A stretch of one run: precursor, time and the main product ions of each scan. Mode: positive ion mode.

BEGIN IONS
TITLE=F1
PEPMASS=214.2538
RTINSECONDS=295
89.109 9
103.903 9
105.053 7
125.985 8
127.989 7
179.142 12
188.021 10
197.154 8
202.116 10
214.253 100
END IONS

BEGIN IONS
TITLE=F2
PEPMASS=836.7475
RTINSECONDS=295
289.903 15
294.239 91
294.286 13
295.244 29
565.488 100
566.492 29
568.493 13
734.241 13
741.025 13
745.059 15
END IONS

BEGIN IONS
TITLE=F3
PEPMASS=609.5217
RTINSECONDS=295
161.051 14
206.014 14
294.241 100
295.241 51
342.180 12
365.157 14
381.865 14
425.825 14
432.248 11
581.258 14
END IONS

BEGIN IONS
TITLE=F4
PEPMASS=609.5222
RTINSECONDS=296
228.272 13
257.957 13
294.241 100
295.241 33
325.053 13
341.202 14
417.900 16
567.189 14
581.800 13
607.354 13
END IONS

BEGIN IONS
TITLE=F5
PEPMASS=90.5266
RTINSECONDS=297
79.019 49
79.520 16
88.024 100
88.673 3
90.524 15
END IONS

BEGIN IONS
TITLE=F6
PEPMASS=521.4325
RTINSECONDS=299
174.141 35
272.938 34
285.883 37
294.239 100
296.249 39
360.206 39
372.079 33
393.119 39
455.195 40
512.231 41
END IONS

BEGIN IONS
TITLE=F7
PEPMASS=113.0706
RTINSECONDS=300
86.060 100
89.023 39
113.071 52
END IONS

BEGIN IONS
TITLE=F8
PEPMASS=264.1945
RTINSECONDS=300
80.949 28
120.938 38
135.052 34
183.104 31
198.082 28
201.933 24
213.919 54
246.145 44
260.975 51
264.192 100
END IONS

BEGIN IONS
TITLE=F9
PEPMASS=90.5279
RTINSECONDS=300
79.017 49
79.513 6
88.023 100
END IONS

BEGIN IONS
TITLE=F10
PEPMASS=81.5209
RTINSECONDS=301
79.018 100
79.339 21
79.517 21
END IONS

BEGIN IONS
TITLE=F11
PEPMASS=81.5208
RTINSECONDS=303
79.016 100
79.044 16
END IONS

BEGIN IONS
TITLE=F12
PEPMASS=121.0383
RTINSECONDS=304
80.981 87
88.022 100
88.067 31
96.991 93
97.025 89
98.961 75
104.008 33
111.040 93
END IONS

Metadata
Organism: Homo sapiens
MS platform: maXis
Study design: Skin molecules were sampled by swabbing the hands of volunteers and their mobile phones to test whether traces of a person can be detected on objects. Runs cover several hand samples per volunteer plus one phone sample.
This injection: method: C18 reverse phase, ESI positive, maXis; material: hand skin swab; extract: ethanol-water (1:1); clinical group: healthy
Data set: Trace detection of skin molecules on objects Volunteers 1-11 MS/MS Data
